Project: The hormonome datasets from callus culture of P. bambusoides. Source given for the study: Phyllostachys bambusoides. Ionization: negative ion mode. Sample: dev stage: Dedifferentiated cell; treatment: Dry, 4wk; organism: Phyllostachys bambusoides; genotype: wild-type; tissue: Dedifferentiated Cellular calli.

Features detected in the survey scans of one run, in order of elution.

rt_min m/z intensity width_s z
6.10 289.039 1.8e3 6 -
6.13 291.072 4.6e3 19 -
6.13 291.053 3.8e3 6 -
6.15 290.988 1.4e3 7 -
6.19 291.182 2.3e5 5 -
6.19 289.166 5.2e6 5 -
6.20 291.091 1.8e5 9 -
6.20 291.172 8.4e4 5 -
6.24 289.187 7.1e3 2 -
6.27 291.161 1.9e3 3 -
6.30 291.196 2.6e3 17 -
6.33 291.164 4.1e3 5 -
6.33 291.051 3.2e3 3 -
6.35 289.076 2.6e4 9 -
6.38 291.181 8.7e4 8 -
6.38 289.061 9.2e3 6 -
6.41 289.120 3.7e4 6 -
6.44 291.145 7.9e4 10 -
6.45 289.138 1.8e3 3 -
6.47 291.091 5.8e5 6 -
6.50 291.052 5.5e3 8 -
6.51 289.130 2.2e5 10 -
6.52 291.196 2.2e3 26 -
6.57 291.135 4.0e4 6 -
6.58 289.144 3.3e3 4 -
6.59 291.108 6.0e4 13 -
6.61 289.105 3.0e3 3 -
6.62 289.183 1.2e4 27 -
6.62 289.179 9.1e3 20 -
6.63 289.061 1.5e4 10 -
6.63 291.161 2.5e3 6 -
6.63 289.144 3.9e3 3 -
6.64 289.152 9.2e3 11 -
6.68 291.126 2.3e3 2 -
6.69 291.052 2.2e3 3 -
6.70 288.965 2.9e3 6 -
6.72 291.160 2.4e3 15 -
6.72 289.024 4.1e3 5 -
6.74 291.118 3.8e3 6 -
6.74 289.050 1.7e3 5 -
6.76 291.182 1.3e5 6 -
6.78 289.144 3.8e3 3 -
6.81 291.009 1.2e3 2 -
6.84 289.113 2.6e3 5 -
6.88 291.096 6.9e5 6 -
6.91 291.052 2.5e3 11 -
6.91 289.084 4.5e4 5 -
6.92 291.123 2.5e3 2 -
6.94 291.128 3.6e3 4 -
6.97 291.123 2.7e3 4 -
7.00 291.159 2.2e3 2 -
7.01 289.012 6.8e3 7 -
7.02 289.120 1.1e4 9 -
7.02 289.188 4.8e3 2 -
7.02 291.181 1.4e5 6 -
7.05 289.166 2.7e6 7 -
7.05 291.171 4.5e4 6 -
7.08 291.136 7.9e4 19 -
7.09 289.092 5.1e5 6 -
7.11 291.109 3.9e4 10 -
7.14 291.160 1.9e3 4 -
7.15 289.084 1.7e4 10 -
7.18 289.144 1.9e3 2 -
7.21 291.145 2.9e5 7 -
7.24 290.988 1.6e3 4 -
7.25 289.166 4.1e6 6 -
7.27 291.171 6.7e4 7 -
7.28 289.103 8.5e3 5 -
7.29 291.008 1.4e3 4 -
7.30 289.012 6.9e3 11 -
7.31 291.160 1.6e3 3 -
7.35 289.062 2.8e4 30 -
7.37 291.051 4.1e3 25 -
7.40 289.202 1.3e3 3 -
7.41 291.160 2.0e3 10 -
7.42 289.040 2.1e3 3 -
7.45 291.197 2.0e3 2 -
7.49 289.113 5.0e3 2 -
7.49 291.091 1.3e5 4 -
7.52 137.049 6.0e3 3 -
7.52 137.052 4.4e3 4 -
7.53 137.061 3.0e3 3 -
7.54 140.986 3.8e4 3 -
7.54 141.056 1.9e4 18 -
7.56 141.092 1.1e4 8 -
7.56 136.991 3.6e3 5 -
7.60 140.986 4.4e4 4 -
7.61 137.004 2.3e3 33 -
7.61 141.017 5.0e4 71 -
7.65 137.020 2.7e4 8 -
7.68 141.019 1.9e4 71 -
7.74 137.044 1.7e3 20 -
7.75 140.986 5.1e4 22 -
7.76 137.097 1.4e3 9 -
7.77 137.061 2.6e3 12 -
7.79 136.991 4.1e3 11 -
7.79 137.029 1.2e3 3 -
7.82 137.024 1.9e5 22 -
7.88 137.036 3.2e3 35 -
7.90 137.061 3.7e3 8 -
7.92 136.991 3.4e3 4 -
7.92 136.974 1.3e3 5 -
7.97 137.029 9.6e2 2 -
7.99 141.056 3.1e4 16 -
8.02 141.050 2.6e5 9 -
8.02 137.061 5.1e3 10 -
8.02 136.991 3.4e3 4 -
8.03 140.986 4.1e4 3 -
8.06 137.044 1.2e3 8 -
8.07 137.029 7.5e2 3 -
8.07 137.018 6.4e2 3 -
8.09 137.024 1.7e5 39 -
8.10 140.986 4.7e4 4 -
8.12 137.029 1.2e3 3 -
8.17 137.036 3.0e3 4 -
8.18 137.044 1.2e3 3 -
8.19 140.986 5.2e4 15 -
8.22 141.031 3.4e3 20 -
8.25 141.067 1.2e3 16 -
8.26 137.036 2.9e3 5 -
8.27 137.097 1.6e3 9 -
8.27 136.999 1.1e3 9 -
8.28 136.991 3.2e3 16 -
8.30 137.028 1.1e3 3 -
8.30 141.092 1.5e4 18 -
8.31 141.056 1.2e4 3 -
8.33 137.044 9.0e2 6 -
8.36 141.056 1.5e4 3 -
8.38 141.023 6.1e2 3 -
8.45 140.986 4.4e4 4 -
8.45 136.991 3.0e3 12 -
8.45 137.049 1.5e3 6 -
8.45 137.052 1.4e3 5 -
8.50 137.036 2.8e3 4 -
8.57 141.031 3.1e3 18 -
8.61 141.092 1.7e4 9 -
8.61 141.056 8.4e3 9 -
8.62 137.036 2.9e3 9 -
8.62 137.044 6.7e2 4 -
8.65 141.050 3.4e3 6 -
8.65 141.023 6.5e2 2 -
8.65 137.004 1.5e3 10 -
8.68 137.024 1.1e5 4 -
8.72 349.078 1.8e3 2 -
8.73 347.118 4.3e4 12 -
8.77 347.148 1.2e4 5 -
8.78 349.223 1.1e4 8 -
8.79 349.124 5.1e3 3 -
8.80 347.172 4.4e5 6 -
8.80 349.177 4.0e4 5 -
8.81 349.115 1.7e4 9 -
8.87 349.151 6.8e5 7 -
8.87 347.089 1.8e5 5 -
8.93 349.105 2.4e4 17 -
8.97 347.066 6.5e3 5 -
8.98 349.014 5.4e3 5 -
9.02 347.126 4.1e4 13 -
9.02 347.190 8.4e3 6 -
9.05 349.163 2.2e6 6 -
9.05 347.098 6.3e3 9 -
9.07 347.081 2.9e4 11 -
9.12 349.070 2.5e3 2 -
9.15 349.212 2.6e3 8 -
9.15 347.162 1.5e5 5 -
9.20 349.094 3.6e5 5 -
9.21 349.187 2.5e5 12 -
9.23 347.055 1.6e3 2 -
9.25 349.105 2.3e4 8 -
9.27 349.211 1.4e3 2 -
9.30 346.995 7.9e4 48 -
9.31 347.198 3.7e3 9 -
9.33 349.133 2.4e4 8 -
9.33 347.055 1.8e3 4 -
9.35 349.214 1.3e3 3 -
9.36 347.126 4.1e4 12 -
9.39 349.114 5.6e3 16 -
9.40 347.135 4.9e5 5 -
9.44 347.117 9.9e3 6 -
9.45 349.070 2.0e3 5 -
9.48 347.078 3.8e4 4 -
9.52 174.020 2.0e3 2 -
9.53 174.078 6.4e2 3 -
9.58 179.083 2.2e3 5 -
9.60 174.122 7.8e2 3 -
9.63 179.088 7.5e4 6 -
9.64 173.995 8.6e2 2 -
9.68 174.049 1.4e3 3 -
9.71 179.119 1.7e4 6 -
9.73 179.091 1.6e3 6 -
9.76 179.041 6.5e2 3 -
9.81 179.108 2.4e3 24 -
9.81 179.083 1.1e3 4 -
9.82 174.085 1.2e5 8 -
9.85 174.078 9.8e2 4 -
9.86 179.083 8.5e2 2 -
9.88 174.122 7.4e3 7 -
9.91 174.049 1.1e3 6 -
9.92 174.097 2.1e3 6 -
9.92 179.056 6.4e3 61 -
9.94 179.046 2.3e3 30 -
10.02 178.958 8.7e2 3 -
10.03 173.995 8.2e2 6 -
10.07 179.035 1.6e5 10 -
10.11 174.041 2.2e3 80 -
10.11 179.048 5.2e4 7 -
10.13 174.049 1.1e3 4 -
10.19 179.010 8.9e3 47 -
10.23 179.002 2.0e3 6 -
10.27 174.097 2.3e3 11 -
10.28 179.119 3.1e4 7 -
10.37 174.122 6.1e3 7 -
10.41 179.072 4.2e4 11 -
10.45 179.108 1.9e3 17 -
10.45 179.065 6.3e2 2 -
10.46 174.049 1.2e3 8 -
10.46 178.999 3.8e3 119 -
10.46 179.083 1.0e3 3 -
10.52 174.020 1.6e3 23 -
10.59 179.087 7.1e5 7 -
10.60 174.028 1.1e3 4 -
10.62 179.065 9.8e2 4 -
10.62 174.085 7.4e4 9 -
10.68 174.110 1.4e3 4 -
10.69 174.056 7.4e3 11 -
10.79 173.995 1.0e3 3 -
10.80 174.049 1.6e3 3 -
10.81 178.994 3.4e3 119 -
10.84 179.083 7.8e2 3 -
10.86 179.046 2.4e3 28 -
10.91 174.020 1.4e3 21 -
10.93 179.083 9.5e2 3 -
11.02 179.071 4.8e5 9 -
11.04 174.122 2.0e4 7 -
11.06 174.049 1.2e3 18 -
11.15 174.078 3.4e3 9 -
11.15 179.056 5.8e3 58 -
11.20 179.063 2.7e3 4 -
11.23 179.081 2.7e3 3 -
11.24 179.046 2.5e3 7 -
11.24 179.082 1.5e3 5 -
11.25 174.092 1.6e3 9 -
11.27 179.108 2.2e3 6 -
11.28 173.926 9.2e2 3 -
11.34 179.027 4.0e3 3 -
11.35 179.023 1.7e3 3 -
11.38 179.035 8.0e5 8 -
11.38 173.995 1.5e3 3 -
11.38 174.077 9.6e2 4 -
11.40 179.010 6.1e3 10 -
11.40 179.061 1.2e3 3 -
11.40 179.006 9.3e2 2 -
11.43 174.020 1.6e3 16 -
11.45 179.064 1.1e3 2 -
11.45 179.087 1.0e3 6 -
11.45 173.995 1.2e3 5 -
11.46 174.077 9.7e2 3 -
11.53 262.934 2.1e3 6 -
11.55 269.139 3.1e5 8 -
11.56 263.112 1.1e4 8 -
11.61 263.041 1.3e3 3 -
11.65 263.093 6.7e4 7 -
11.67 269.067 2.7e3 8 -
11.69 269.059 1.6e3 3 -
11.70 263.056 4.8e3 21 -
11.71 262.935 1.7e3 6 -
11.73 263.140 1.3e3 3 -
11.74 269.115 1.4e3 10 -
11.75 263.041 1.2e3 4 -
11.76 263.068 3.1e3 24 -
11.80 269.059 2.2e3 8 -
11.83 263.140 1.7e3 8 -
11.93 262.935 1.4e3 8 -
12.00 269.124 1.7e3 7 -
12.04 263.093 3.9e4 15 -
12.05 269.167 8.8e3 5 -
12.06 269.249 2.0e3 3 -
12.07 269.067 3.0e3 4 -
12.12 269.115 3.3e3 5 -
12.12 269.078 2.0e3 4 -
12.13 263.140 2.0e3 5 -
12.14 263.129 1.6e4 9 -
12.17 263.112 1.2e4 8 -
12.17 263.122 2.0e3 4 -
12.18 269.103 2.6e5 11 -
12.22 263.140 2.1e3 6 -
12.28 269.176 1.4e4 8 -
12.29 269.088 6.1e3 51 -
12.29 269.123 2.1e3 17 -
12.31 269.059 2.8e3 7 -
12.32 269.249 1.2e3 3 -
12.32 263.150 2.7e5 6 -
12.36 262.976 2.3e3 11 -
12.36 262.935 1.1e3 2 -
12.37 263.041 1.4e3 4 -
12.38 269.093 1.8e4 5 -
12.41 269.046 4.8e3 8 -
12.41 262.976 2.5e3 4 -
12.43 269.159 2.4e3 6 -
12.45 263.104 9.5e5 6 -
12.47 269.151 3.7e3 6 -
12.51 263.140 2.0e3 9 -
12.53 269.059 2.3e3 6 -
12.54 269.123 1.6e3 3 -
12.59 269.115 1.1e3 6 -
12.59 263.093 1.4e6 6 -
12.63 269.124 1.8e3 4 -
12.68 262.976 2.2e3 4 -
12.68 269.151 4.6e3 10 -
12.72 263.140 1.3e3 6 -
12.72 269.067 2.6e3 4 -
12.74 269.046 2.0e3 3 -
12.77 262.976 2.5e3 4 -
12.79 263.150 1.7e4 6 -
12.84 269.115 1.6e3 8 -
12.87 263.129 5.2e4 6 -
12.90 269.176 1.6e4 11 -
12.94 263.035 1.7e3 5 -
12.97 269.103 5.8e4 8 -
12.97 262.934 1.6e3 11 -
13.00 269.124 2.2e3 12 -
13.01 263.177 2.0e3 5 -
13.02 262.976 1.9e3 5 -
13.05 263.035 1.9e3 6 -
13.06 269.166 1.1e6 6 -
13.12 263.129 1.7e5 6 -
13.14 269.046 4.7e3 6 -
13.14 263.041 3.4e3 9 -
13.15 269.025 2.3e3 9 -
13.16 262.934 1.4e3 3 -
13.17 269.082 1.7e3 4 -
13.17 263.025 3.9e3 5 -
13.23 263.140 1.5e3 3 -
13.24 269.123 2.3e3 9 -
13.25 269.059 1.6e3 5 -
13.26 269.088 1.2e4 102 -
13.28 263.035 2.3e3 6 -
13.28 268.999 5.5e4 7 -
13.32 262.934 1.5e3 4 -
13.34 269.114 1.7e3 6 -
13.38 269.159 2.9e3 19 -
13.38 269.249 1.1e3 5 -
13.40 269.115 1.9e3 3 -
13.41 263.035 2.5e3 4 -
13.44 263.041 1.5e3 4 -
13.46 263.177 1.4e3 5 -
13.46 263.140 9.2e2 3 -
13.47 269.006 1.3e3 3 -
13.50 269.115 1.2e3 2 -
13.51 262.935 1.8e3 10 -
13.53 268.999 2.3e4 7 -
13.55 269.249 1.3e3 3 -
13.55 263.035 1.4e3 5 -
13.56 263.041 1.5e3 3 -
13.57 263.077 6.4e3 25 -
13.57 262.976 1.3e3 3 -
13.63 263.042 1.2e3 4 -
13.64 263.140 1.3e3 3 -
13.64 263.186 7.7e2 3 -
13.64 269.115 1.5e3 13 -
13.68 269.167 2.0e3 10 -
13.71 262.988 1.0e4 7 -
13.73 269.124 2.2e3 16 -
13.74 263.035 1.7e3 11 -
13.75 269.067 1.9e3 8 -
13.82 269.123 1.9e3 5 -
13.82 269.167 1.3e3 3 -
13.85 269.082 4.1e4 6 -
13.86 262.935 2.3e3 5 -
13.92 269.115 1.1e3 2 -
13.92 263.035 1.3e3 2 -
13.92 269.006 1.1e3 3 -
13.97 269.123 2.6e3 9 -
14.00 269.114 1.5e3 8 -
14.01 269.059 3.3e3 8 -
14.05 269.249 1.2e3 5 -
14.06 263.140 2.0e3 5 -
14.06 263.035 1.1e3 4 -
14.07 268.999 1.0e4 8 -
14.07 263.150 7.3e3 12 -
14.11 269.159 1.2e3 3 -
14.15 263.041 1.4e3 7 -
14.15 269.212 6.0e3 179 -
14.17 263.035 1.5e3 4 -
14.23 263.041 1.8e3 4 -
14.25 263.177 3.4e3 8 -
14.25 269.176 1.9e5 8 -
14.31 262.935 2.7e3 12 -
14.31 263.035 1.9e3 5 -
14.32 263.104 1.2e4 12 -
14.32 269.017 1.6e3 3 -
14.38 269.067 1.9e3 18 -
14.42 269.249 1.3e3 3 -
14.43 263.006 2.7e4 7 -
14.45 268.999 2.4e3 9 -
14.45 269.059 1.7e3 2 -
14.45 262.935 2.4e3 10 -
14.49 269.082 3.6e3 4 -
14.52 209.005 6.4e3 149 -
14.52 214.088 2.6e3 4 -
14.52 214.072 1.3e3 3 -
